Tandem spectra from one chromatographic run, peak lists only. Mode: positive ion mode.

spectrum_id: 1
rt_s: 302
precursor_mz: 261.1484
msms:
  - [54.9868, 73]
  - [98.9767, 999]
  - [99.9769, 197]
  - [139.9988, 174]
  - [140.0097, 116]
  - [140.9599, 233]
  - [141.0085, 584]
  - [142.0260, 234]
  - [148.0901, 60]
  - [158.9956, 124]
  - [159.0294, 248]
  - [160.0000, 62]
  - [160.0420, 249]
  - [184.0931, 67]
  - [220.0569, 146]

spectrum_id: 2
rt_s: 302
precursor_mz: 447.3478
msms:
  - [59.0607, 253]
  - [71.0863, 167]
  - [71.0914, 56]
  - [85.1045, 208]
  - [99.1187, 197]
  - [141.1594, 254]
  - [149.0226, 844]
  - [165.0902, 63]
  - [166.1022, 127]
  - [289.2797, 168]
  - [307.1859, 317]
  - [357.2563, 187]
  - [429.3576, 205]
  - [429.3872, 999]
  - [429.4145, 205]
  - [430.3874, 137]

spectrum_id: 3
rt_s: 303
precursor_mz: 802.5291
msms:
  - [184.0719, 400]
  - [616.3931, 47]
  - [684.6190, 62]
  - [697.5213, 130]
  - [784.4865, 54]
  - [784.5873, 999]

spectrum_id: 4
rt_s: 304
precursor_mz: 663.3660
msms:
  - [59.0626, 54]
  - [184.0677, 32]
  - [184.0801, 26]
  - [439.1976, 17]
  - [495.2562, 6]
  - [495.2735, 46]
  - [525.9177, 6]
  - [551.3169, 64]
  - [628.4660, 7]
  - [663.3692, 999]

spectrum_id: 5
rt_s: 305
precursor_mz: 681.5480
msms:
  - [433.1547, 10]
  - [468.4748, 26]
  - [474.4604, 10]
  - [492.4672, 9]
  - [498.4879, 111]
  - [565.2488, 30]
  - [621.3083, 100]
  - [622.4793, 217]
  - [639.3146, 22]
  - [679.4423, 13]
  - [681.5552, 999]

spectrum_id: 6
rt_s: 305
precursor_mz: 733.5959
msms:
  - [184.0731, 234]
  - [675.5439, 999]
  - [733.5955, 190]

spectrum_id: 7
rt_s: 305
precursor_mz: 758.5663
msms:
  - [184.0728, 120]
  - [515.4675, 32]
  - [639.4471, 48]
  - [697.5316, 23]
  - [698.5271, 522]
  - [700.4839, 29]
  - [758.5634, 999]

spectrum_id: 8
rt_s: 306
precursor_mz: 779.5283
msms:
  - [514.4567, 85]
  - [638.4556, 204]
  - [697.5254, 638]
  - [779.5303, 999]

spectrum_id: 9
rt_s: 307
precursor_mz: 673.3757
msms:
  - [59.0645, 158]
  - [184.0708, 589]
  - [301.1444, 499]
  - [637.4553, 415]
  - [656.5270, 999]
  - [673.3830, 852]

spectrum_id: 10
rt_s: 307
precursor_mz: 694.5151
msms:
  - [474.4623, 37]
  - [492.4771, 47]
  - [579.5360, 575]
  - [664.9880, 53]
  - [694.5206, 999]

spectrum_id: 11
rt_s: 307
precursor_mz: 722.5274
msms:
  - [102.1296, 141]
  - [177.0976, 41]
  - [184.0751, 999]
  - [279.1688, 51]
  - [467.3630, 100]
  - [621.3226, 240]
  - [697.5297, 61]
  - [705.4593, 41]
  - [705.4848, 225]
  - [720.2397, 41]
  - [720.2643, 62]

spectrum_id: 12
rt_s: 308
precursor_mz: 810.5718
msms:
  - [184.0726, 152]
  - [550.4970, 118]
  - [750.4761, 129]
  - [752.5268, 999]

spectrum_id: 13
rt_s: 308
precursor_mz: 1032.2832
msms:
  - [104.1089, 27]
  - [514.4706, 35]
  - [639.4707, 92]
  - [642.3557, 13]
  - [695.0323, 27]
  - [697.5264, 197]
  - [698.5298, 147]
  - [752.5312, 43]
  - [970.4736, 32]
  - [970.5170, 130]
  - [972.4466, 16]
  - [1001.9674, 49]
  - [1032.2977, 999]

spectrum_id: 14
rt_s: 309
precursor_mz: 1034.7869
msms:
  - [413.2559, 111]
  - [413.2694, 135]
  - [414.2539, 138]
  - [414.2754, 170]
  - [514.4438, 157]
  - [638.4268, 285]
  - [643.2958, 611]
  - [644.3127, 835]
  - [675.5463, 90]
  - [697.5140, 999]
  - [697.5481, 507]
  - [698.5222, 244]
  - [698.5583, 92]
  - [965.1036, 108]
  - [1004.4485, 82]
  - [1004.6386, 110]
  - [1004.9518, 92]
  - [1034.7875, 469]

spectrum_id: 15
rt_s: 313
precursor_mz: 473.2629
msms:
  - [59.0602, 67]
  - [413.2654, 846]
  - [417.1528, 427]
  - [473.2669, 999]

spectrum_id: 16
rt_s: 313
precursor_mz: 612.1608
msms:
  - [207.0288, 168]
  - [223.0621, 173]
  - [267.0013, 148]
  - [281.0500, 999]
  - [297.0822, 748]
  - [299.0555, 41]
  - [355.0695, 729]
  - [371.1096, 68]
  - [373.0833, 149]
  - [595.1213, 141]
  - [595.1477, 225]
  - [612.1654, 932]

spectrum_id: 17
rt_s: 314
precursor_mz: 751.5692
msms:
  - [184.0719, 230]
  - [185.0811, 13]
  - [476.3260, 25]
  - [497.3520, 11]
  - [541.4805, 24]
  - [568.4458, 18]
  - [692.4392, 30]
  - [692.4630, 10]
  - [692.4822, 20]
  - [701.5352, 10]
  - [720.5164, 26]
  - [723.5258, 10]
  - [723.5524, 10]
  - [725.5602, 17]
  - [733.5814, 34]
  - [734.5450, 28]
  - [741.4641, 21]
  - [751.5676, 999]

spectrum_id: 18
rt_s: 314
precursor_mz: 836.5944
msms:
  - [184.0718, 99]
  - [576.5094, 189]
  - [778.5376, 999]
  - [836.5977, 321]

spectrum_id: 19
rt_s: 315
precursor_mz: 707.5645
msms:
  - [429.2442, 13]
  - [494.4901, 15]
  - [500.4758, 14]
  - [518.4883, 15]
  - [524.4996, 122]
  - [648.4970, 197]
  - [707.5681, 999]

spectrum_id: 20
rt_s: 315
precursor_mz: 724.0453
msms:
  - [540.4759, 668]
  - [541.4775, 660]
  - [664.4694, 799]
  - [665.4700, 999]
  - [724.0446, 113]

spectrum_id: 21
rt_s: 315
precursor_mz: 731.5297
msms:
  - [177.1088, 58]
  - [184.0755, 510]
  - [472.7809, 119]
  - [525.2172, 101]
  - [540.4775, 128]
  - [664.4620, 57]
  - [665.4536, 85]
  - [723.4950, 89]
  - [723.5517, 999]
  - [724.5187, 118]
  - [724.5568, 146]
  - [731.5217, 867]

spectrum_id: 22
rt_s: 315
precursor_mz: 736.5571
msms:
  - [184.0743, 162]
  - [678.5059, 999]
  - [736.5546, 334]

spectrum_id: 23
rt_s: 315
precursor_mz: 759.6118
msms:
  - [184.0727, 223]
  - [701.5583, 999]
  - [759.6074, 217]

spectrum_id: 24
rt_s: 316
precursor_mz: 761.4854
msms:
  - [184.0727, 158]
  - [185.0764, 44]
  - [219.1744, 70]
  - [688.3966, 44]
  - [702.5607, 140]
  - [703.5646, 999]
  - [723.5479, 56]
  - [731.5143, 44]

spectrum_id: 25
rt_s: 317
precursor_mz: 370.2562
msms:
  - [118.9200, 87]
  - [162.9452, 275]
  - [180.9593, 17]
  - [205.1957, 18]
  - [222.0208, 67]
  - [241.2042, 30]
  - [262.2539, 247]
  - [331.7258, 23]
  - [335.3423, 23]
  - [353.3002, 48]
  - [353.3587, 150]
  - [361.2532, 381]
  - [361.7465, 55]
  - [370.2600, 999]

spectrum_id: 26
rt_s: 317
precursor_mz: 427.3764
msms:
  - [81.0691, 58]
  - [105.0251, 74]
  - [121.1000, 111]
  - [139.1093, 274]
  - [185.1149, 999]
  - [203.1265, 123]
  - [315.2399, 77]
  - [427.3737, 902]

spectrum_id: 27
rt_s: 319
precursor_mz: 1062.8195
msms:
  - [104.1100, 143]
  - [184.0762, 209]
  - [664.5054, 216]
  - [699.5278, 369]
  - [701.5585, 809]
  - [702.5679, 222]
  - [723.5275, 526]
  - [723.5489, 999]
  - [723.5851, 150]
  - [724.5204, 451]
  - [724.5432, 527]
  - [724.5821, 226]
  - [1004.6051, 620]
  - [1004.6467, 266]
  - [1033.0149, 90]
  - [1062.8199, 866]

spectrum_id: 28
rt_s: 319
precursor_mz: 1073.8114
msms:
  - [664.4667, 326]
  - [723.5417, 999]
  - [724.5364, 83]
  - [1073.8158, 485]

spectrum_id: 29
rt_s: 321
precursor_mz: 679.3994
msms:
  - [59.0627, 46]
  - [184.0723, 137]
  - [185.0766, 39]
  - [186.0787, 16]
  - [621.3478, 50]
  - [679.3915, 999]

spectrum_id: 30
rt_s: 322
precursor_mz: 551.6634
msms:
  - [59.0618, 158]
  - [469.3227, 69]
  - [469.3456, 52]
  - [533.5226, 19]
  - [551.6624, 999]

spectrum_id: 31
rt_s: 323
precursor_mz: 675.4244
msms:
  - [184.0725, 183]
  - [675.4229, 999]

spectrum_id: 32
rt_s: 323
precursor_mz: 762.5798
msms:
  - [184.0723, 137]
  - [704.5236, 999]
  - [762.5751, 349]

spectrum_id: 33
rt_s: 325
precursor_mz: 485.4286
msms:
  - [59.0624, 310]
  - [391.2291, 14]
  - [467.4499, 21]
  - [468.4247, 37]
  - [485.4291, 999]

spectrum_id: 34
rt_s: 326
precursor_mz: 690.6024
msms:
  - [184.0732, 999]
  - [185.0764, 276]
  - [672.5513, 68]

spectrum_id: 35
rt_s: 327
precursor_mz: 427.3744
msms:
  - [57.0760, 54]
  - [71.0867, 102]
  - [97.0981, 41]
  - [139.1160, 173]
  - [149.0967, 173]
  - [165.0946, 40]
  - [185.1171, 981]
  - [203.1318, 142]
  - [297.2415, 163]
  - [315.2500, 121]
  - [410.4032, 138]
  - [410.4271, 85]
  - [427.3771, 999]

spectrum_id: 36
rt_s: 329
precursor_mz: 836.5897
msms:
  - [184.0734, 74]
  - [651.5314, 50]
  - [776.5331, 61]
  - [778.5319, 999]
  - [792.5269, 60]

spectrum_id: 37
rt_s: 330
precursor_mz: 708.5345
msms:
  - [88.1130, 143]
  - [184.0727, 183]
  - [185.0791, 20]
  - [430.2529, 134]
  - [430.2810, 30]
  - [708.5436, 999]

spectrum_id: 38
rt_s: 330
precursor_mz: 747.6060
msms:
  - [184.0728, 300]
  - [469.3347, 17]
  - [689.5571, 349]
  - [729.5727, 17]
  - [729.6037, 14]
  - [741.5479, 14]
  - [742.5504, 26]
  - [747.5964, 999]

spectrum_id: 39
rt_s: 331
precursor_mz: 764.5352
msms:
  - [184.0730, 82]
  - [569.4524, 92]
  - [575.5033, 311]
  - [579.5193, 69]
  - [579.5397, 83]
  - [581.4455, 102]
  - [593.4410, 96]
  - [623.4941, 118]
  - [693.4520, 98]
  - [705.4189, 56]
  - [705.4510, 82]
  - [706.5297, 87]
  - [717.4583, 156]
  - [729.5329, 63]
  - [730.5292, 60]
  - [731.5452, 71]
  - [752.5153, 999]
  - [753.5156, 124]

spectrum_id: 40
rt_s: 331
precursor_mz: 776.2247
msms:
  - [184.0720, 77]
  - [571.4742, 63]
  - [593.4520, 901]
  - [717.4452, 999]
  - [730.5375, 42]
  - [776.2277, 85]

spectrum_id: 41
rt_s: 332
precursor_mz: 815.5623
msms:
  - [184.0739, 236]
  - [219.1747, 227]
  - [233.1885, 70]
  - [599.4958, 110]
  - [609.2693, 49]
  - [625.5082, 57]
  - [626.5106, 143]
  - [728.5271, 46]
  - [730.5306, 298]
  - [744.5380, 62]
  - [756.5046, 82]
  - [756.5433, 185]
  - [757.5441, 999]
  - [798.5421, 73]

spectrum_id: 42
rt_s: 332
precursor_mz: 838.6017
msms:
  - [184.0742, 95]
  - [753.5336, 46]
  - [780.5519, 999]

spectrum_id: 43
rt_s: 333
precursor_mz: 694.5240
msms:
  - [184.0733, 103]
  - [185.0755, 32]
  - [579.5330, 425]
  - [694.5273, 999]

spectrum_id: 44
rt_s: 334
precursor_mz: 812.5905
msms:
  - [184.0728, 112]
  - [754.5388, 999]
  - [812.5851, 418]

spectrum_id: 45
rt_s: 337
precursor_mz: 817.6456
msms:
  - [184.0727, 130]
  - [730.5345, 999]
  - [759.5715, 49]

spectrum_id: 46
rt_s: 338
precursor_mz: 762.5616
msms:
  - [184.0724, 117]
  - [621.4877, 419]
  - [704.5253, 35]
  - [762.5560, 999]

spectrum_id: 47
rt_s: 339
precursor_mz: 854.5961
msms:
  - [184.0729, 982]
  - [577.5186, 999]
  - [837.5484, 155]
  - [851.8325, 48]

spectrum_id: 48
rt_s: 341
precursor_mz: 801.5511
msms:
  - [219.1742, 842]
  - [784.5269, 174]
  - [801.5566, 999]

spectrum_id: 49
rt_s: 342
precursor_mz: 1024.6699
msms:
  - [264.2700, 58]
  - [502.4989, 63]
  - [520.5071, 442]
  - [538.5179, 79]
  - [682.5638, 36]
  - [778.5367, 30]
  - [844.6205, 104]
  - [862.6136, 37]
  - [862.6499, 30]
  - [1006.6667, 554]
  - [1024.6787, 999]

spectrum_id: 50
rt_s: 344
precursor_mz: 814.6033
msms:
  - [184.0728, 112]
  - [756.5544, 999]
  - [814.5993, 337]

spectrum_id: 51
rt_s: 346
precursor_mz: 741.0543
msms:
  - [184.0717, 546]
  - [542.4907, 216]
  - [595.4716, 169]
  - [599.4914, 152]
  - [600.5104, 41]
  - [666.4785, 331]
  - [682.4620, 546]
  - [703.5748, 858]
  - [704.5884, 89]
  - [719.4642, 113]
  - [725.5303, 257]
  - [725.5616, 999]
  - [726.5443, 62]
  - [726.5641, 73]
  - [741.0442, 337]

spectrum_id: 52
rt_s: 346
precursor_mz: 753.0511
msms:
  - [184.0732, 517]
  - [542.4849, 107]
  - [542.5208, 53]
  - [543.5078, 52]
  - [619.4710, 182]
  - [666.4821, 236]
  - [703.5761, 791]
  - [725.5586, 999]
  - [726.5693, 105]
  - [743.4581, 110]
  - [753.0536, 168]

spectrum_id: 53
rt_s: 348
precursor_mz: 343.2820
msms:
  - [71.0839, 51]
  - [82.0653, 59]
  - [86.0974, 118]
  - [125.0020, 182]
  - [166.0657, 77]
  - [184.0734, 673]
  - [256.2659, 59]
  - [264.2701, 999]
  - [265.2650, 109]
  - [302.1419, 81]
  - [326.9911, 97]
  - [343.2867, 450]

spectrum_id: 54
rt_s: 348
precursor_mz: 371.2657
msms:
  - [118.9224, 41]
  - [129.0511, 18]
  - [162.9445, 308]
  - [222.0188, 159]
  - [239.1407, 83]
  - [264.2693, 139]
  - [362.2472, 91]
  - [362.2604, 163]
  - [371.2630, 999]

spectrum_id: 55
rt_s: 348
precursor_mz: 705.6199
msms:
  - [125.0001, 48]
  - [184.0734, 999]
  - [185.0765, 549]
  - [186.0780, 276]
  - [687.5692, 108]
  - [703.3348, 53]

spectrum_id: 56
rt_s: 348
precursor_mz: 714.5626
msms:
  - [184.0729, 142]
  - [542.4833, 49]
  - [573.4851, 999]
  - [666.4860, 124]
  - [703.5679, 404]
  - [704.5755, 42]

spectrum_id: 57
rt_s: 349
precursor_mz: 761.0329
msms:
  - [184.0727, 190]
  - [703.5733, 999]
  - [761.0379, 309]

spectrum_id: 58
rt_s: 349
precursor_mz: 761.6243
msms:
  - [184.0727, 222]
  - [703.5745, 999]
  - [761.6215, 244]

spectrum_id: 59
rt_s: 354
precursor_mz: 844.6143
msms:
  - [184.0726, 52]
  - [264.2636, 38]
  - [502.4966, 31]
  - [520.4997, 22]
  - [542.3365, 20]
  - [661.4348, 21]
  - [661.4745, 13]
  - [744.5299, 35]
  - [744.5544, 29]
  - [744.5878, 27]
  - [756.5588, 27]
  - [757.5383, 84]
  - [757.5695, 162]
  - [785.4588, 167]
  - [785.5605, 16]
  - [785.5880, 12]
  - [786.5859, 98]
  - [844.6046, 999]

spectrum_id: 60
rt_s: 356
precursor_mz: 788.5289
msms:
  - [184.0728, 62]
  - [599.5069, 18]
  - [603.5344, 418]
  - [647.5027, 333]
  - [728.5168, 27]
  - [730.5889, 186]
  - [788.5387, 999]

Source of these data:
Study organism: Homo sapiens
Clinical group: Pre-diabetic
Method: reversed-phase LC-MS QTOF positive mode
Neuropathy: Neuropathy
Data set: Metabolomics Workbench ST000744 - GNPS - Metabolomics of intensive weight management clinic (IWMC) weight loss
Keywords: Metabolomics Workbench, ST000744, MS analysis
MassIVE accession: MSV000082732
